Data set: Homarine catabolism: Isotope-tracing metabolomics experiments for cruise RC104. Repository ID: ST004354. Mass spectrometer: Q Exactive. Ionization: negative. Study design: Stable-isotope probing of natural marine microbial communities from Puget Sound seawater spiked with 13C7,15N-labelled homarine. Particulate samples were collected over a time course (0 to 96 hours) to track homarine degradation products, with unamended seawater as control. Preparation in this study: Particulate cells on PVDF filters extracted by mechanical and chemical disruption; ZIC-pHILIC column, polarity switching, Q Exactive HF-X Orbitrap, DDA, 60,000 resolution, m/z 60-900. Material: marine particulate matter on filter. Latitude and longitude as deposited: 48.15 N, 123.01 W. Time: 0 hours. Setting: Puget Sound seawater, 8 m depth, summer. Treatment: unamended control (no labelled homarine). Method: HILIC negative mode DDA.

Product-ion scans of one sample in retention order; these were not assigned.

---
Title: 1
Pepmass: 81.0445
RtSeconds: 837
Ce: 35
moz: [81.045, 65.013, 64.018, 78.958, 73.108]
i: [100, 18, 6, 3, 1]

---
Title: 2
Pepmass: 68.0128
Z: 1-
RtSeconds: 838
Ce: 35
moz: [68.013, 50.002, 65.997]
i: [100, 35, 3]

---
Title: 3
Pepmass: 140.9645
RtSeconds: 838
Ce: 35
moz: [74.993, 63.961]
i: [100, 5]

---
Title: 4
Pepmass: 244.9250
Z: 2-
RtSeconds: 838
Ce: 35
moz: [74.993, 253.930, 240.940, 227.950, 241.442, 217.443, 244.927, 231.935, 218.946, 228.451, 275.927, 254.431, 217.456, 209.946, 394.908, 380.910, 209.448, 267.421, 219.446, 254.934, 266.921, 381.910]
i: [100, 83, 83, 53, 38, 35, 32, 29, 28, 24, 23, 22, 21, 20, 19, 18, 17, 14, 13, 13, 13, 12]

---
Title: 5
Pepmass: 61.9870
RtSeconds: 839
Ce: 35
moz: [61.987, 61.995]
i: [100, 25]

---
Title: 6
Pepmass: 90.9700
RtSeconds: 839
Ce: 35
moz: [90.970, 74.990, 50.002, 59.966, 77.075]
i: [100, 10, 4, 1, 1]

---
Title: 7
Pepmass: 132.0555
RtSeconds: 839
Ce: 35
moz: [91.029, 132.056, 67.029, 115.002, 105.045, 74.993, 81.045, 71.013, 65.013, 93.000, 72.992, 64.018, 77.013, 72.925, 104.030, 72.995]
i: [100, 93, 67, 31, 28, 20, 19, 13, 10, 7, 5, 4, 4, 3, 3, 3]

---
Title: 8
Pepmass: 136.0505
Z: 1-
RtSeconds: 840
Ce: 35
moz: [136.051, 67.029, 118.040, 96.032, 109.040, 65.013, 94.040, 63.961, 73.953, 81.044]
i: [100, 43, 39, 38, 37, 21, 20, 18, 17, 17]

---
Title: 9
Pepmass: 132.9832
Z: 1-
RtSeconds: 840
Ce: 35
moz: [132.983, 74.993, 115.003, 71.013, 93.000, 91.029, 65.013, 106.040, 72.992, 89.023, 67.029, 92.032, 82.040]
i: [100, 9, 8, 5, 2, 2, 2, 2, 1, 1, 1, 1, 1]

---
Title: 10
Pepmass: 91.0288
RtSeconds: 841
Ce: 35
moz: [91.029, 74.990, 50.002, 59.966, 70.052, 64.018, 73.103, 79.932]
i: [100, 49, 23, 7, 4, 4, 4, 3]

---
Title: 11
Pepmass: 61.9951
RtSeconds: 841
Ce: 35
moz: [61.987, 61.995, 60.992]
i: [100, 26, 1]

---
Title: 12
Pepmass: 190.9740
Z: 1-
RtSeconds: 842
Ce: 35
moz: [190.974, 164.939, 150.958, 132.983, 90.970, 74.993, 134.981]
i: [100, 4, 2, 2, 2, 1, 1]

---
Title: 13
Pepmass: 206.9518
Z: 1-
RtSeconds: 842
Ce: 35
moz: [206.952, 132.983, 74.993, 148.961]
i: [100, 7, 2, 1]

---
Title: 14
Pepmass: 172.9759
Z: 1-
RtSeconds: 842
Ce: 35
moz: [132.983, 172.976, 74.993, 90.970, 154.947, 132.056, 146.035, 133.984, 154.959]
i: [100, 89, 54, 13, 9, 6, 4, 3, 3]

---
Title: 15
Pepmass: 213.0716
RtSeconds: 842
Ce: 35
moz: [64.969, 149.116, 63.961, 147.100, 142.004, 141.001, 92.049, 93.053, 136.043, 157.015, 137.046, 156.012, 65.968, 148.112, 146.097, 66.965]
i: [100, 59, 46, 34, 21, 18, 15, 15, 12, 11, 8, 7, 7, 7, 5, 5]

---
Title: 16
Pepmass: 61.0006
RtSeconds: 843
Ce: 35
moz: [60.992]
i: [100]

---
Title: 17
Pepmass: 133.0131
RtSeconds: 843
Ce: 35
moz: [74.993, 115.003, 93.000, 71.013, 65.013, 133.013, 106.040, 91.029, 92.032, 72.992, 82.040, 92.024]
i: [100, 50, 42, 34, 23, 19, 18, 17, 8, 7, 6, 5]

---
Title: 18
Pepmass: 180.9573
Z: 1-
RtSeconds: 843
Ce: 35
moz: [74.993, 140.965, 158.975, 180.957]
i: [100, 47, 16, 4]

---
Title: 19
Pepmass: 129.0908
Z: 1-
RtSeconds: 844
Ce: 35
moz: [129.091, 65.013, 89.013, 86.010, 55.941]
i: [100, 32, 21, 19, 16]

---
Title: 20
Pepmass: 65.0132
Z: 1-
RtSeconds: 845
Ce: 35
moz: [65.013, 64.005, 64.969]
i: [100, 3, 1]

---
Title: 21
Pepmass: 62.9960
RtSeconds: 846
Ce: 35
moz: [62.996]
i: [100]

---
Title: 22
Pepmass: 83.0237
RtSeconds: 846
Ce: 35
moz: [83.024, 65.013, 66.958, 56.000]
i: [100, 1, 1, 1]

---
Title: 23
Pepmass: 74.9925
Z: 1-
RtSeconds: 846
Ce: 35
moz: [74.993]
i: [100]

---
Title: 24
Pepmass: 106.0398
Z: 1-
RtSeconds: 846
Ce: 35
moz: [106.040, 65.013, 64.018, 59.995, 77.105, 77.067, 52.023, 92.870, 50.020, 59.988]
i: [100, 16, 11, 1, 1, 1, 1, 1, 1, 1]

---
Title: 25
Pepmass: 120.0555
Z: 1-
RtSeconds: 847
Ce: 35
moz: [120.056, 61.987, 65.013, 79.029, 73.003, 93.008, 105.032, 73.052, 72.982, 56.945, 61.955]
i: [100, 5, 5, 4, 2, 2, 2, 1, 1, 1, 1]

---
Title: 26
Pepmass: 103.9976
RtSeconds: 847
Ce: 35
moz: [60.008, 80.973, 93.944]
i: [100, 15, 15]

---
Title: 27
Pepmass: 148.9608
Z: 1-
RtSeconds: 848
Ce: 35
moz: [148.961, 74.993, 106.040, 87.008]
i: [100, 60, 3, 3]

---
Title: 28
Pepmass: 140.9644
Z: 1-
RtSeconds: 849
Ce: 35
moz: [74.993, 63.961]
i: [100, 5]

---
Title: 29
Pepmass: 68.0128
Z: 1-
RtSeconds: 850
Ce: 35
moz: [68.013, 50.002, 65.997]
i: [100, 38, 3]

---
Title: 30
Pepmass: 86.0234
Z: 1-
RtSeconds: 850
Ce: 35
moz: [86.023, 79.897, 66.912, 59.904]
i: [100, 11, 11, 10]

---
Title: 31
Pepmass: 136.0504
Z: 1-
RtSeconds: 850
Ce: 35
moz: [136.051, 106.040, 67.029, 95.024, 109.039, 118.040, 96.032, 121.027, 65.013, 63.961, 94.040, 76.990, 94.029, 82.108]
i: [100, 33, 26, 23, 22, 19, 19, 18, 16, 15, 12, 11, 11, 9]

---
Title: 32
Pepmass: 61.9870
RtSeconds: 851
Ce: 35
moz: [61.987, 61.995]
i: [100, 25]

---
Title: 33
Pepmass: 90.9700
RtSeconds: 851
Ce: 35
moz: [90.970, 74.990, 50.002, 59.966, 51.983, 61.898, 66.953, 75.961]
i: [100, 14, 3, 2, 1, 1, 1, 1]

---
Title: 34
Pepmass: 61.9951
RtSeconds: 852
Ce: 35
moz: [61.987, 61.995]
i: [100, 26]

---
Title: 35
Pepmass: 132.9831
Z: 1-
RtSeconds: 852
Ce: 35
moz: [132.983, 74.993, 93.000, 115.002, 91.029, 65.013, 106.040, 71.013, 82.040]
i: [100, 9, 3, 2, 1, 1, 1, 1, 1]

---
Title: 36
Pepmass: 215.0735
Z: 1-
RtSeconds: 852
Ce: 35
moz: [215.074, 148.961, 66.965, 149.116, 65.957, 147.100, 174.941, 144.000, 192.951, 93.053, 144.008, 74.993, 132.983, 142.996, 92.049, 138.038, 159.011, 188.953, 158.007, 139.042, 192.972, 171.019]
i: [100, 25, 21, 14, 11, 10, 7, 5, 4, 4, 4, 4, 4, 4, 3, 3, 2, 2, 2, 2, 2, 1]

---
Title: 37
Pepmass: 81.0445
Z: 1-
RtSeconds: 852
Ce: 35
moz: [81.045, 65.013, 64.018, 78.958]
i: [100, 17, 5, 3]

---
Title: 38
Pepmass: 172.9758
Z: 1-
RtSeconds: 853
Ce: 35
moz: [132.983, 172.976, 74.993, 90.970, 154.946, 132.056, 133.984, 146.035, 154.959]
i: [100, 90, 48, 12, 11, 7, 4, 3, 3]

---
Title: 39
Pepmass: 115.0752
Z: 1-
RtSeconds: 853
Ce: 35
moz: [115.075, 74.993, 73.040, 71.013, 71.049, 51.905, 66.907]
i: [100, 54, 15, 12, 7, 5, 5]

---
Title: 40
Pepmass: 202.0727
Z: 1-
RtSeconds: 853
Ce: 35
moz: [202.073, 175.975, 175.062, 135.982, 74.992, 106.040, 76.990, 160.050, 133.051, 157.832, 98.068, 65.013, 97.877, 103.854, 74.944, 76.099]
i: [100, 90, 87, 81, 65, 52, 52, 47, 45, 42, 42, 38, 38, 36, 33, 32]

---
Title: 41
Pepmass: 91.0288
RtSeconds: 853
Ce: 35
moz: [91.029, 74.990, 50.002, 59.966, 64.018, 67.101]
i: [100, 40, 20, 4, 4, 2]

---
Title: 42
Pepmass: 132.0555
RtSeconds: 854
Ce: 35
moz: [91.029, 132.056, 67.029, 105.045, 81.045, 74.992, 65.013, 64.018, 93.000, 77.013, 50.002, 115.002]
i: [100, 91, 69, 31, 20, 19, 11, 9, 5, 4, 4, 4]

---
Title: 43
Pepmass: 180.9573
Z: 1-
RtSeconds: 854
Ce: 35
moz: [74.993, 140.965, 158.975, 180.957, 93.033]
i: [100, 45, 14, 4, 3]

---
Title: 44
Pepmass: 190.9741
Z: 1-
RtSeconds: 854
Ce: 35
moz: [190.974, 164.939, 150.958, 132.983, 90.970, 74.993, 134.981]
i: [100, 5, 2, 2, 2, 1, 1]

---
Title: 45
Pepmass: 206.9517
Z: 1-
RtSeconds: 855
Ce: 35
moz: [206.952, 132.983, 74.993, 188.941]
i: [100, 7, 1, 1]

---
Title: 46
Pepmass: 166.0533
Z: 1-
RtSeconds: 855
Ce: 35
moz: [166.054, 79.956, 80.964, 74.993, 124.051]
i: [100, 45, 5, 2, 2]

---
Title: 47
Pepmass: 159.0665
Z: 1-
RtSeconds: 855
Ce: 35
moz: [78.918, 74.993, 159.067, 106.040, 132.056, 65.013, 118.040, 76.990, 93.053, 132.983, 61.987, 91.029, 135.981, 140.964, 115.075, 90.970, 119.048, 89.013, 133.051, 136.979, 116.974, 144.043]
i: [100, 83, 59, 55, 47, 46, 24, 22, 18, 16, 11, 9, 9, 9, 7, 7, 6, 5, 5, 4, 4, 4]

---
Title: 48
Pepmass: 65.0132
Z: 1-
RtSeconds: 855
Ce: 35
moz: [65.013, 64.005, 64.969]
i: [100, 3, 1]

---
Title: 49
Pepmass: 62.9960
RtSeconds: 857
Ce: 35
moz: [62.996, 60.992]
i: [100, 1]

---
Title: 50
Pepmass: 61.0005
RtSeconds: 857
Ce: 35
moz: [60.992]
i: [100]

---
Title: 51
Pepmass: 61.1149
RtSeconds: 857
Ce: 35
moz: [60.992]
i: [100]

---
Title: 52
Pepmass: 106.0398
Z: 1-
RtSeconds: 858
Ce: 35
moz: [106.040, 65.013, 64.018, 59.995, 100.951]
i: [100, 14, 12, 1, 1]

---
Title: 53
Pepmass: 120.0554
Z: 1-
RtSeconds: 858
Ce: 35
moz: [120.056, 61.987, 79.029, 65.013, 54.983, 66.965, 62.029, 60.068]
i: [100, 4, 4, 3, 1, 1, 1, 1]

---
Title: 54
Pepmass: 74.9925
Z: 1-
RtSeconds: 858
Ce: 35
moz: [74.993]
i: [100]

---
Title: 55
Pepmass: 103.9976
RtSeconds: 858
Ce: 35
moz: [60.008, 75.993, 51.041]
i: [100, 15, 14]

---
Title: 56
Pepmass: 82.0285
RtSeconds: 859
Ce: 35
moz: [82.029, 65.997, 66.008, 64.018, 66.035]
i: [100, 9, 6, 6, 2]

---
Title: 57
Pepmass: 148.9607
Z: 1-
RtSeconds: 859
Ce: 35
moz: [148.961, 74.993, 87.007, 72.992]
i: [100, 58, 2, 2]

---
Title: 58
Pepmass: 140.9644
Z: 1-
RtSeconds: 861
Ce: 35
moz: [74.993, 63.961]
i: [100, 4]

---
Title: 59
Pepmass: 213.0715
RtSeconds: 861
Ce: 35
moz: [64.969, 149.116, 63.961, 147.100, 142.004, 141.001, 93.053, 92.049, 136.043, 157.015, 137.046, 65.968, 156.011, 148.112, 146.096, 66.965]
i: [100, 59, 52, 35, 25, 18, 17, 14, 12, 12, 9, 9, 7, 6, 5, 4]

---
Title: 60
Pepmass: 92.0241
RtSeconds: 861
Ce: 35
moz: [65.013, 92.024, 50.002]
i: [100, 65, 7]

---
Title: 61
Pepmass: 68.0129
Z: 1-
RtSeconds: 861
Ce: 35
moz: [68.013, 50.002, 65.997]
i: [100, 36, 4]

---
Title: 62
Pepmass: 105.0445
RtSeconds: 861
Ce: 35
moz: [105.045, 64.018, 65.013, 73.057, 50.939]
i: [100, 26, 5, 2, 1]

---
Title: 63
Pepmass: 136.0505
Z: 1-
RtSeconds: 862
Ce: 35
moz: [136.051, 118.040, 96.032, 109.039, 67.029, 65.013, 95.024, 106.040, 94.040, 81.044, 59.020, 100.079, 52.041]
i: [100, 49, 47, 44, 30, 28, 24, 22, 22, 20, 19, 18, 17]
